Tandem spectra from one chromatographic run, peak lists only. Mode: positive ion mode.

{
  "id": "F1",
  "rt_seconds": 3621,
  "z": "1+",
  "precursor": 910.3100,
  "peakList": [[104.107,15],[144.960,2],[184.072,6],[237.078,4],[283.019,25],[305.980,100],[465.933,2],[504.345,4],[508.176,3],[779.530,4]]
}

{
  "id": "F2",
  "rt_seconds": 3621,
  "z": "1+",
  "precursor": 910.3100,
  "peakList": [[283.039,29],[306.020,100],[649.561,80],[650.678,63],[808.743,33],[832.279,19],[833.362,100],[850.690,22],[891.791,45],[892.627,50]]
}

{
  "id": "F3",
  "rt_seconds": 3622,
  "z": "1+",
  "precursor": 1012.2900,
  "peakList": [[281.006,25],[340.933,100],[355.058,29],[371.038,42],[429.338,31],[445.240,36],[447.068,25],[729.272,23],[994.136,67],[995.056,33]]
}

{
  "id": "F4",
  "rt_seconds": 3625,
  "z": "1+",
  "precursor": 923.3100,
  "peakList": [[238.096,26],[475.367,27],[579.420,27],[634.474,24],[649.379,24],[704.727,29],[863.771,92],[864.577,42],[904.866,100],[905.683,43]]
}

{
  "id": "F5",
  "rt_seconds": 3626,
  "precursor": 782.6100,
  "peakList": [[146.982,14],[184.073,100],[361.274,9],[362.277,12],[363.280,8],[389.305,10],[390.309,19],[391.312,12],[599.498,16],[641.586,42]]
}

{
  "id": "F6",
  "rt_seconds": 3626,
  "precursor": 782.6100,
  "peakList": [[392.316,6],[393.313,9],[394.290,4],[420.335,9],[421.342,14],[422.339,8],[641.633,100],[722.630,5],[723.527,16],[764.655,6]]
}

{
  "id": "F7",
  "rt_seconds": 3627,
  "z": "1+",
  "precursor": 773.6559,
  "peakList": [[184.059,100],[185.057,2],[632.625,15],[755.715,14]]
}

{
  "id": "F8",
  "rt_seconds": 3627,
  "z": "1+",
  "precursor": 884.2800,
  "peakList": [[104.107,7],[163.061,5],[237.079,93],[238.079,63],[239.076,100],[240.077,30],[241.072,17],[305.980,78],[313.096,7],[797.504,9]]
}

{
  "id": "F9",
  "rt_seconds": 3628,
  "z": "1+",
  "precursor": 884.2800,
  "peakList": [[237.028,5],[238.019,4],[239.035,7],[240.031,2],[305.924,3],[833.372,3],[834.458,12],[835.262,100],[835.910,3],[884.287,57]]
}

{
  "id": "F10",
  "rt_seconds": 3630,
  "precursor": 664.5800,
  "peakList": [[288.194,8],[341.298,22],[342.301,43],[343.296,27],[552.378,9],[607.455,10],[608.416,75],[629.581,24],[646.626,12],[647.582,100]]
}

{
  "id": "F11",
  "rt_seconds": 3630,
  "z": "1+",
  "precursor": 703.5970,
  "peakList": [[125.000,3],[184.073,100],[339.289,12],[340.293,14],[364.261,2]]
}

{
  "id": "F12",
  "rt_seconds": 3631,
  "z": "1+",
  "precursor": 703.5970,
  "peakList": [[183.988,75],[339.261,21],[340.288,28],[364.239,100],[365.231,88],[390.251,14],[391.262,15],[643.613,7],[685.601,64],[703.589,20]]
}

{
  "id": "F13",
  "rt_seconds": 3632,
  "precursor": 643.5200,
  "peakList": [[95.086,1],[109.101,1],[305.245,2],[339.290,14],[361.272,6],[585.450,1],[643.526,100]]
}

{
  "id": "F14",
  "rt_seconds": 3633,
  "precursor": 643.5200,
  "peakList": [[305.202,39],[339.263,23],[361.237,100],[625.592,19]]
}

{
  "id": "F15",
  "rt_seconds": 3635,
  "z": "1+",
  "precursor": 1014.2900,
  "peakList": [[356.200,65],[373.148,67],[447.205,73],[557.611,54],[729.627,65],[764.531,54],[810.677,90],[978.778,100],[996.427,90],[997.165,73]]
}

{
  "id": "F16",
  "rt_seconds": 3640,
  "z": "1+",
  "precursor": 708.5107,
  "peakList": [[184.073,18],[185.077,5],[186.078,2],[439.203,4],[495.266,63],[551.328,100],[607.391,66],[663.453,16]]
}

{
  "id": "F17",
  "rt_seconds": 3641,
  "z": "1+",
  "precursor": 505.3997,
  "peakList": [[281.090,38],[282.078,22],[283.004,79],[343.047,16],[417.155,43],[445.441,17],[447.357,30],[460.283,56],[487.424,100],[489.147,15]]
}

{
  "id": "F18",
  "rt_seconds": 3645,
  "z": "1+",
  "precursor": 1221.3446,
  "peakList": [[268.236,19],[343.030,17],[355.083,35],[371.024,26],[429.096,16],[431.052,32],[1162.822,15],[1170.805,19],[1186.694,28],[1187.372,100]]
}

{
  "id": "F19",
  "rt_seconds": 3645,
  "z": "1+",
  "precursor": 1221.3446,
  "peakList": [[280.988,11],[355.331,10],[429.117,20],[430.041,17],[503.187,11],[504.046,9],[991.619,10],[1164.207,8],[1186.142,100],[1186.748,10]]
}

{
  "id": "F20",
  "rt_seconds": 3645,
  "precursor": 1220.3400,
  "peakList": [[326.984,11],[355.294,24],[429.235,43],[503.171,21],[519.277,9],[815.316,12],[1169.073,14],[1184.216,28],[1185.217,100],[1202.490,15]]
}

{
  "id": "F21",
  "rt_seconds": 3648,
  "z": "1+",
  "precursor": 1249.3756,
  "peakList": [[267.122,25],[281.082,30],[355.088,48],[356.101,37],[429.215,100],[430.174,77],[445.270,28],[503.219,32],[504.208,40],[1186.409,52]]
}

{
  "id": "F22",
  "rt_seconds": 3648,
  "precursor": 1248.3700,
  "peakList": [[280.997,27],[325.014,9],[341.122,14],[355.080,64],[369.187,8],[371.147,15],[429.087,100],[445.250,13],[503.150,73],[1185.155,57]]
}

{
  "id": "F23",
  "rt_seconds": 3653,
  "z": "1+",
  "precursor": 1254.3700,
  "peakList": [[355.089,67],[357.037,53],[358.238,30],[429.097,36],[431.108,56],[504.140,51],[505.066,100],[506.314,57],[1006.887,38],[1191.349,36]]
}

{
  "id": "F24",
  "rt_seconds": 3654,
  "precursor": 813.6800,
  "peakList": [[183.998,100],[184.943,6],[627.503,3],[628.591,41],[753.552,13],[754.638,10],[795.706,14]]
}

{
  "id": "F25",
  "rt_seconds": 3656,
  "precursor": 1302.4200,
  "peakList": [[429.059,81],[789.546,60],[812.031,100],[863.622,55],[996.088,77],[998.078,54],[1178.825,48],[1241.249,49],[1257.246,69],[1271.609,58]]
}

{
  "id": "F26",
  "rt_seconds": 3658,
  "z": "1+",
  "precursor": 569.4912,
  "peakList": [[211.174,13],[215.128,52],[267.185,95],[285.226,98],[303.287,21],[513.444,10],[524.524,12],[537.521,8],[551.584,100],[552.549,14]]
}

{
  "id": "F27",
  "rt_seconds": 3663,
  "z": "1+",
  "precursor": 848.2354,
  "peakList": [[206.980,8],[237.009,100],[311.043,14],[355.032,13],[371.069,13],[385.062,6],[429.048,9],[445.043,13],[459.110,6],[788.648,6]]
}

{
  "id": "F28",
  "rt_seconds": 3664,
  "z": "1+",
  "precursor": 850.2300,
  "peakList": [[184.073,4],[223.063,3],[237.079,100],[238.079,25],[239.076,23],[311.097,4],[313.095,2],[355.070,3]]
}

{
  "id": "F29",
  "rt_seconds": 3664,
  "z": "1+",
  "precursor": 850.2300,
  "peakList": [[206.991,9],[237.011,100],[238.007,32],[239.030,31],[311.054,14],[355.049,9],[357.052,8],[371.100,8],[447.203,8],[709.722,9]]
}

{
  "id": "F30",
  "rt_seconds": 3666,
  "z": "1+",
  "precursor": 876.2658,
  "peakList": [[690.640,9],[734.669,100],[735.719,15],[756.588,8],[799.410,8],[815.691,10],[816.640,17],[817.594,9],[857.684,15],[858.617,15]]
}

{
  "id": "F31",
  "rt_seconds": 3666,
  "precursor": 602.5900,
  "peakList": [[250.204,2],[262.181,79],[262.801,5],[264.179,2],[280.197,7],[340.337,6],[572.588,16],[584.574,100],[585.569,3]]
}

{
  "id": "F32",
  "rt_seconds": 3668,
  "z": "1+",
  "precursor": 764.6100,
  "peakList": [[125.000,3],[184.073,100],[185.077,24],[186.078,10]]
}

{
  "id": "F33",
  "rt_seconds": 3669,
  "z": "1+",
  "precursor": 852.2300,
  "peakList": [[184.073,17],[223.064,4],[237.079,100],[238.080,44],[239.076,62],[240.076,10],[241.072,3],[311.098,4],[313.096,3],[357.066,3]]
}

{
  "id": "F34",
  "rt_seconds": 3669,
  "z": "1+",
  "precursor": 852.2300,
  "peakList": [[206.988,16],[237.022,100],[238.024,58],[239.025,80],[239.980,19],[311.026,14],[313.036,17],[357.046,16],[792.595,15],[793.656,25]]
}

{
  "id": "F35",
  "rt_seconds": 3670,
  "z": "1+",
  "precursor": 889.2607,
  "peakList": [[183.990,17],[703.640,16],[704.678,17],[807.689,19],[828.970,37],[829.624,100],[830.764,40],[843.786,18],[870.801,30],[871.798,39]]
}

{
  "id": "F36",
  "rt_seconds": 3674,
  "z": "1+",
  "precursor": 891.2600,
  "peakList": [[184.009,100],[606.389,9],[706.663,11],[785.758,16],[809.739,14],[827.924,15],[831.278,18],[833.722,21],[873.201,34],[873.985,21]]
}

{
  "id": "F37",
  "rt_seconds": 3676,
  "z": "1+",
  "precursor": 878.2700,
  "peakList": [[237.008,19],[311.157,7],[736.672,5],[791.547,5],[796.709,5],[801.297,7],[818.472,9],[819.553,5],[829.208,100],[860.651,7]]
}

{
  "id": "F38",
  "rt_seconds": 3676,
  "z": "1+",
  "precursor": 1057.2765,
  "peakList": [[341.082,90],[355.004,100],[357.059,67],[371.093,100],[372.080,64],[429.010,64],[431.106,55],[445.080,72],[446.081,65],[447.099,82]]
}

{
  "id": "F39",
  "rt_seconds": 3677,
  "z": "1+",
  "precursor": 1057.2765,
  "peakList": [[267.006,42],[281.072,45],[341.064,47],[355.088,99],[356.113,82],[371.077,100],[372.053,46],[429.120,49],[430.053,41],[445.216,79]]
}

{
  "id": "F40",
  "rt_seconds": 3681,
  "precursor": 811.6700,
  "peakList": [[184.032,66],[627.613,14],[628.598,13],[751.593,100],[752.595,88],[753.592,3],[793.726,13]]
}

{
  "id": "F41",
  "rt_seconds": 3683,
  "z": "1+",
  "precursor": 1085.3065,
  "peakList": [[281.007,28],[341.023,17],[355.136,56],[371.107,15],[429.173,45],[503.113,35],[1035.788,13],[1036.682,18],[1037.361,100],[1051.448,18]]
}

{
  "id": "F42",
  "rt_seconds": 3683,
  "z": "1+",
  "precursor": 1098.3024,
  "peakList": [[652.684,46],[669.947,36],[728.887,44],[836.139,44],[918.739,45],[969.076,39],[1039.650,42],[1045.881,38],[1081.123,100],[1081.897,41]]
}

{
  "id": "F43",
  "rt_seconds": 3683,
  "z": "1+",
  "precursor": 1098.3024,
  "peakList": [[355.203,20],[429.095,21],[786.934,20],[811.837,14],[823.850,12],[836.709,12],[1055.048,13],[1080.025,46],[1080.912,32],[1098.296,100]]
}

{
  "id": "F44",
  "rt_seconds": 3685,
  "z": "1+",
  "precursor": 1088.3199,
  "peakList": [[267.043,12],[355.028,39],[356.116,18],[429.112,19],[430.167,13],[503.166,20],[505.192,14],[1021.544,11],[1039.233,100],[1053.359,34]]
}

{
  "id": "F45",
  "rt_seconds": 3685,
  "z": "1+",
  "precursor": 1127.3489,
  "peakList": [[603.510,40],[772.280,45],[787.261,44],[864.953,45],[979.056,56],[1021.750,45],[1042.630,42],[1051.151,46],[1068.181,42],[1108.878,100]]
}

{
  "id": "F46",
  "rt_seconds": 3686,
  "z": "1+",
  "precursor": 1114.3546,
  "peakList": [[281.081,43],[355.160,100],[355.982,49],[371.100,20],[429.114,52],[430.088,36],[503.188,47],[504.202,34],[1038.315,46],[1052.354,37]]
}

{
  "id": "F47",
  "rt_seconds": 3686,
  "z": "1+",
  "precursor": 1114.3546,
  "peakList": [[281.018,32],[341.077,22],[355.076,100],[371.085,14],[429.129,59],[445.239,19],[503.099,54],[577.042,13],[1037.304,37],[1051.348,19]]
}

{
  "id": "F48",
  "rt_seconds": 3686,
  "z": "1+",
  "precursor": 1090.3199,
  "peakList": [[355.103,24],[356.080,10],[357.013,20],[430.142,9],[431.098,14],[503.113,11],[505.115,12],[1040.042,11],[1041.153,100],[1055.256,34]]
}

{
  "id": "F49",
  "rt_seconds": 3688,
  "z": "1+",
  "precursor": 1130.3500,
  "peakList": [[266.870,46],[370.454,30],[429.162,100],[524.242,34],[537.459,36],[773.229,29],[799.899,38],[951.236,28],[1067.102,35],[1113.121,32]]
}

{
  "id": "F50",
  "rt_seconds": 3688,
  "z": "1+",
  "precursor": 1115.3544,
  "peakList": [[281.053,46],[341.021,40],[355.047,85],[356.099,95],[356.989,56],[430.470,72],[504.201,49],[505.124,39],[1040.387,100],[1054.222,55]]
}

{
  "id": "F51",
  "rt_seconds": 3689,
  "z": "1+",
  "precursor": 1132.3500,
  "peakList": [[310.306,65],[357.130,80],[585.286,64],[625.239,77],[637.304,52],[791.055,71],[860.817,80],[888.478,49],[1063.080,52],[1070.540,100]]
}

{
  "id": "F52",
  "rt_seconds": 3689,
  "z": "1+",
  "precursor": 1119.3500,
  "peakList": [[355.078,65],[356.130,62],[357.071,99],[358.125,42],[505.187,71],[506.201,57],[614.692,69],[632.728,77],[1042.313,100],[1056.389,48]]
}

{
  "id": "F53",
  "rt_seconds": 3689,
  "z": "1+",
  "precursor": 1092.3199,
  "peakList": [[357.074,2],[359.063,1],[431.158,1],[433.215,1],[505.296,1],[1027.108,1],[1042.331,1],[1043.231,6],[1057.215,2],[1092.316,100]]
}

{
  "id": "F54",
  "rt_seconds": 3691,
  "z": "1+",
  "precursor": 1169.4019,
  "peakList": [[824.719,36],[835.867,34],[836.834,38],[860.301,45],[988.563,35],[1075.561,55],[1084.217,52],[1126.973,34],[1127.892,46],[1152.264,100]]
}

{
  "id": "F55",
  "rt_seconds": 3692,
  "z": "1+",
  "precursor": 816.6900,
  "peakList": [[125.000,4],[184.073,100],[185.077,26],[186.078,15]]
}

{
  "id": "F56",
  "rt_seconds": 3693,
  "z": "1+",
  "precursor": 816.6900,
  "peakList": [[184.006,100],[184.984,26],[185.974,12],[675.553,4],[757.572,8],[773.654,9],[797.741,6],[798.708,16],[816.688,6]]
}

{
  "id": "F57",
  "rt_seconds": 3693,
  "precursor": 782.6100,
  "peakList": [[95.086,6],[146.982,16],[184.073,100],[264.269,12],[265.272,13],[294.315,5],[391.320,24],[419.352,6],[577.518,6],[599.498,7]]
}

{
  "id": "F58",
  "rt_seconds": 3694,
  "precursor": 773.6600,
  "peakList": [[184.005,100],[184.990,3],[632.612,15],[755.621,18]]
}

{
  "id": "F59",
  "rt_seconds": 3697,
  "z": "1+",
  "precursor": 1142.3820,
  "peakList": [[801.217,36],[835.648,74],[836.789,26],[905.754,37],[997.272,28],[1082.962,43],[1106.727,25],[1123.861,53],[1125.111,100],[1125.998,36]]
}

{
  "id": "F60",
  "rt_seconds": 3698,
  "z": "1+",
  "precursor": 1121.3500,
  "peakList": [[356.256,44],[357.118,77],[358.126,46],[359.099,51],[507.107,48],[633.884,42],[634.700,78],[1044.301,97],[1058.301,100],[1103.067,64]]
}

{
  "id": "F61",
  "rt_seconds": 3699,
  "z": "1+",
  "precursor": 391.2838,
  "peakList": [[113.095,36],[148.994,100],[167.037,18],[260.978,20],[279.145,96],[294.312,4],[346.105,3],[373.346,9]]
}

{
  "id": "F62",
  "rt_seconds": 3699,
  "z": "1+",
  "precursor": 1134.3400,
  "peakList": [[341.151,53],[522.506,64],[877.776,52],[1021.114,50],[1046.520,44],[1053.326,43],[1074.098,56],[1099.270,73],[1116.181,100],[1117.129,76]]
}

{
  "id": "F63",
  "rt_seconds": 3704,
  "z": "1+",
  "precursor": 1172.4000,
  "peakList": [[401.020,55],[766.202,47],[830.995,44],[861.316,57],[862.682,92],[986.558,42],[1010.803,100],[1084.132,41],[1093.570,42],[1155.023,55]]
}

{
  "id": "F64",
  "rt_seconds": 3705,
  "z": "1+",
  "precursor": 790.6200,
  "peakList": [[125.000,3],[184.073,100],[185.077,22],[186.078,11]]
}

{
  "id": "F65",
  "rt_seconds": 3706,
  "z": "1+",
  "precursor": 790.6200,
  "peakList": [[183.986,90],[184.976,30],[185.976,12],[237.006,9],[238.050,4],[239.026,5],[605.572,100],[649.603,10],[747.549,4],[772.620,10]]
}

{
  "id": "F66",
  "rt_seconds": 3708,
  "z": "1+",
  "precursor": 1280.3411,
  "peakList": [[280.966,27],[340.991,65],[355.111,100],[371.045,41],[401.068,28],[429.087,88],[563.066,51],[711.093,61],[1245.346,38],[1262.170,29]]
}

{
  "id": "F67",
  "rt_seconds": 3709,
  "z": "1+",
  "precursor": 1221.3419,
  "peakList": [[761.614,43],[866.799,39],[906.705,100],[924.078,34],[941.233,47],[1172.008,49],[1181.531,71],[1204.146,80],[1205.119,82],[1207.016,67]]
}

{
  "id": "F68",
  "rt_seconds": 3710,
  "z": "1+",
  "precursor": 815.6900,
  "peakList": [[184.027,100],[185.039,23],[186.029,6],[796.717,8],[797.739,20]]
}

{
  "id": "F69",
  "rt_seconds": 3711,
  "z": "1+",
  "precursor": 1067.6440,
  "peakList": [[787.331,20],[843.395,94],[899.457,100],[955.520,88],[1011.582,14]]
}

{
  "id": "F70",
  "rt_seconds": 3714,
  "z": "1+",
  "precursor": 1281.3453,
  "peakList": [[429.070,48],[565.181,27],[639.238,26],[846.581,28],[1072.077,24],[1089.667,100],[1222.739,27],[1240.090,26],[1247.074,34],[1266.091,39]]
}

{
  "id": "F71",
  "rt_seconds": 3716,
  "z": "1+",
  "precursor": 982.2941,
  "peakList": [[281.032,39],[340.982,48],[355.033,84],[371.028,93],[429.148,72],[445.129,58],[519.172,22],[835.683,100],[836.729,80],[964.083,27]]
}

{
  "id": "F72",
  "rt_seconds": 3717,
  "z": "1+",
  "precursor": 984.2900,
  "peakList": [[341.055,77],[355.029,57],[356.100,78],[371.082,66],[373.158,68],[429.153,73],[431.111,92],[445.158,100],[965.880,65],[966.898,95]]
}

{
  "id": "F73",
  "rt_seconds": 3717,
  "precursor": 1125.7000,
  "peakList": [[639.560,21],[691.119,19],[809.670,19],[811.827,18],[955.708,17],[1065.995,51],[1067.730,100],[1068.605,24],[1107.460,46],[1108.104,24]]
}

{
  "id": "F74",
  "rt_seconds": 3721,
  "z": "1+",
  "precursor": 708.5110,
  "peakList": [[184.073,20],[185.077,4],[186.077,2],[439.202,3],[495.266,60],[551.328,100],[607.391,63],[663.453,17]]
}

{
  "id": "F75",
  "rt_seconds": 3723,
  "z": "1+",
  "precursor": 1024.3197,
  "peakList": [[402.317,100],[403.315,22],[743.518,43],[780.808,22],[907.973,23],[937.883,28],[962.866,24],[1007.040,64],[1007.851,69],[1009.291,23]]
}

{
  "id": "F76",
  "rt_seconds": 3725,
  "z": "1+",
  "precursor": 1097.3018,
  "peakList": [[607.548,81],[608.459,45],[813.811,32],[835.725,33],[1037.617,40],[1040.893,100],[1041.630,31],[1049.989,31],[1079.080,97],[1080.046,55]]
}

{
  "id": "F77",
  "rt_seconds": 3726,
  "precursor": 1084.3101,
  "peakList": [[267.145,54],[281.150,50],[341.099,60],[355.146,84],[371.071,100],[429.112,67],[445.051,36],[519.148,47],[666.952,24],[1065.953,97]]
}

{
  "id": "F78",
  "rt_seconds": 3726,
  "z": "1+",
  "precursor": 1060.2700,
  "peakList": [[341.100,60],[343.067,59],[356.089,58],[357.145,98],[371.151,100],[372.101,73],[373.076,84],[431.118,68],[446.226,60],[447.167,76]]
}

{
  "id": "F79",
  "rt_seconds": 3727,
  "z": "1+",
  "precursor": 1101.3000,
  "peakList": [[563.192,44],[795.011,69],[835.723,46],[869.890,68],[986.964,55],[1042.904,45],[1048.298,45],[1056.822,51],[1065.915,51],[1083.692,100]]
}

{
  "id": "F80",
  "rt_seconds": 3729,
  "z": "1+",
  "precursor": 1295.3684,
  "peakList": [[355.144,15],[403.706,6],[429.194,15],[430.464,5],[503.177,12],[505.278,8],[626.490,4],[1244.156,4],[1260.559,26],[1261.425,100]]
}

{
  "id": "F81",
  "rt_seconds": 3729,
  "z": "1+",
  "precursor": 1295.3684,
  "peakList": [[355.209,21],[356.081,11],[429.161,7],[445.260,6],[503.157,8],[732.616,7],[814.629,5],[1258.957,17],[1260.322,100],[1261.082,5]]
}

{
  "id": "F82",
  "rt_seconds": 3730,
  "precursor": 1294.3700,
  "peakList": [[341.050,8],[355.085,31],[371.126,8],[429.155,30],[503.293,23],[519.221,8],[1243.194,6],[1257.285,6],[1258.687,40],[1259.403,100]]
}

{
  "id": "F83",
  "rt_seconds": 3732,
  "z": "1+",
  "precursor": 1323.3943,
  "peakList": [[355.028,71],[429.102,73],[429.987,36],[431.092,21],[445.213,39],[503.207,53],[505.134,66],[577.280,30],[965.421,20],[1261.386,100]]
}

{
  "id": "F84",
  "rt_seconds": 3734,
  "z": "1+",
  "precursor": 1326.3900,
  "peakList": [[341.154,62],[355.125,48],[371.187,41],[430.292,43],[431.332,36],[432.368,63],[504.185,36],[505.150,56],[1025.344,37],[1263.247,100]]
}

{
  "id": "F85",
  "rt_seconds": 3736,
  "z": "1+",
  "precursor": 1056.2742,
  "peakList": [[266.957,25],[281.045,36],[324.989,15],[341.019,44],[355.085,100],[371.104,98],[429.121,49],[445.158,73],[503.180,11],[519.132,17]]
}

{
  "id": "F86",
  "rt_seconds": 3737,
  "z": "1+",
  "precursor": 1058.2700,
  "peakList": [[281.047,43],[341.054,42],[355.136,100],[356.049,52],[357.028,52],[371.051,99],[372.152,63],[373.158,47],[430.059,45],[445.117,63]]
}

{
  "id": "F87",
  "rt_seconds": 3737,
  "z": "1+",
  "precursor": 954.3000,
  "peakList": [[163.061,6],[223.064,4],[237.079,100],[238.080,25],[239.076,18],[311.097,5],[313.095,3]]
}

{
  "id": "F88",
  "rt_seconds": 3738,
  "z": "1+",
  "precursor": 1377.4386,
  "peakList": [[476.191,50],[544.135,60],[765.441,18],[802.432,27],[1304.093,42],[1317.166,50],[1321.009,100],[1334.344,74],[1347.516,37],[1359.640,23]]
}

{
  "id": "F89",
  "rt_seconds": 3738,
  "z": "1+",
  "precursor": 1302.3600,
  "peakList": [[1267.372,100]]
}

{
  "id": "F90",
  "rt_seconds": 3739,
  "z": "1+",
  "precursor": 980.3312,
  "peakList": [[281.091,27],[341.088,25],[429.084,56],[503.112,36],[835.873,31],[902.065,17],[903.269,100],[920.823,23],[961.830,40],[962.979,35]]
}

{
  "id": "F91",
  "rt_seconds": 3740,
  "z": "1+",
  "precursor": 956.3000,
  "peakList": [[223.064,7],[237.079,100],[238.079,40],[239.076,54],[250.857,6],[553.251,6],[565.109,6],[899.463,10],[900.465,29],[926.195,7]]
}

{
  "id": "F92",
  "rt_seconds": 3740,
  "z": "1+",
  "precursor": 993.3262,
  "peakList": [[491.430,32],[580.064,26],[711.548,29],[739.253,27],[809.702,100],[811.773,36],[890.796,28],[933.796,27],[948.110,33],[975.833,88]]
}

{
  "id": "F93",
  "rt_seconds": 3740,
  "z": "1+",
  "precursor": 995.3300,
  "peakList": [[447.719,46],[495.505,47],[788.130,43],[809.377,52],[907.656,80],[935.820,59],[945.849,53],[977.282,100],[977.897,40],[978.992,55]]
}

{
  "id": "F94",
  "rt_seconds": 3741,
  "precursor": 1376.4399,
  "peakList": [[300.908,54],[604.189,22],[733.668,19],[914.357,59],[1163.048,64],[1287.330,57],[1346.354,46],[1348.165,49],[1358.610,100]]
}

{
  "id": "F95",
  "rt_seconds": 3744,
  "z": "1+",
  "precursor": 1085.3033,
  "peakList": [[281.014,49],[355.117,87],[356.051,48],[357.076,50],[372.262,49],[429.189,40],[445.194,100],[447.191,61],[1037.379,98],[1067.927,48]]
}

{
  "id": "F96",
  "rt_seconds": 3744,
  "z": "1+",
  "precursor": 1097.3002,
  "peakList": [[452.800,44],[489.335,25],[516.407,23],[719.777,29],[810.667,32],[843.885,33],[846.995,23],[893.236,23],[1039.067,31],[1081.013,100]]
}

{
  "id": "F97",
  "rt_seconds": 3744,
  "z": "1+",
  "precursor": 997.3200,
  "peakList": [[415.337,6],[776.825,7],[813.803,8],[814.857,9],[835.739,100],[841.894,7],[936.043,7],[937.755,6],[978.952,12],[979.842,18]]
}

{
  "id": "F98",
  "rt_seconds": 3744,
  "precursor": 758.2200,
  "peakList": [[149.045,55],[184.073,53],[221.085,44],[281.052,83],[299.062,100],[341.018,44],[355.070,53],[359.029,60],[415.037,65],[429.089,37]]
}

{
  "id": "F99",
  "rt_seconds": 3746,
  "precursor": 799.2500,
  "peakList": [[184.008,100],[185.051,3],[616.592,3],[657.673,17],[658.681,7],[739.592,25],[740.536,8],[755.526,10],[756.573,6],[781.726,21]]
}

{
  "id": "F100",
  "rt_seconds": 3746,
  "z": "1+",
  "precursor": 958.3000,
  "peakList": [[219.762,20],[237.079,96],[238.079,52],[239.075,100],[240.077,37],[500.502,20],[640.238,20],[901.455,29],[902.468,57],[955.922,23]]
}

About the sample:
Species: Mus musculus
MS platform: LTQ Orbitrap Velos
This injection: material: lung; time: 1 days; method: lipidomics LC-MS/MS positive mode, LTQ Orbitrap Velos
Study: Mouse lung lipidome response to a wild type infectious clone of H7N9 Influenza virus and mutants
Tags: omics, lipidomics, H7N9
Accession: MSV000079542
